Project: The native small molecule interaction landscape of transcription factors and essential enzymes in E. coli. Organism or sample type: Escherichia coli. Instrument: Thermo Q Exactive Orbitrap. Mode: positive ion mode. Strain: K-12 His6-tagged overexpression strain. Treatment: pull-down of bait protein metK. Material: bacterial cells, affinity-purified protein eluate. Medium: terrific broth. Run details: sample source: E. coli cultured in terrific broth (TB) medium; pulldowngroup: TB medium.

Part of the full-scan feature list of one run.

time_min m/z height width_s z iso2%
1.10 1330.628 2.4e5 8 - -
1.10 1454.625 2.2e5 8 - -
1.10 1023.888 2.2e5 14 - -
1.10 266.943 2.2e5 6 - -
1.10 460.012 2.1e5 19 - -
1.10 544.797 2.1e5 12 - -
1.10 606.822 1.9e5 9 - -
1.10 290.883 1.8e5 9 - -
1.10 120.123 1.8e5 25 - -
1.10 1352.610 1.7e5 6 - -
1.10 1472.664 1.6e5 7 - -
1.10 551.836 1.5e5 6 - -
1.10 438.879 1.4e5 5 - -
1.10 566.804 1.4e5 13 - -
1.10 877.906 1.4e5 8 - -
1.10 634.811 1.4e5 8 - -
1.10 178.158 1.3e5 22 - -
1.10 565.976 1.3e5 6 - -
1.10 521.000 1.1e5 7 - -
1.12 128.953 2.2e8 19 1 1
1.12 274.909 8.9e7 13 1 2
1.12 234.917 8.9e7 14 1 1
1.12 340.881 4.8e7 12 1 2
1.12 168.945 3.6e7 19 1 1
1.12 380.873 3.1e7 9 1 3
1.12 446.845 2.2e7 9 1 2
1.12 318.899 1.7e7 13 1 -
1.12 424.863 1.3e7 9 1 2
1.12 402.881 1.3e7 10 1 3
1.12 486.837 1.3e7 9 1 3
1.12 552.809 1.2e7 8 1 -
1.12 486.863 8.1e6 10 1 4
1.12 208.938 7.5e6 15 1 1
1.12 296.917 7.3e6 15 1 2
1.12 314.902 6.7e6 13 1 2
1.12 570.845 6.4e6 10 1 4
1.12 508.845 6.3e6 9 1 5
1.12 530.827 5.8e6 8 1 4
1.12 464.882 5.8e6 12 1 4
1.12 592.827 5.5e6 9 1 5
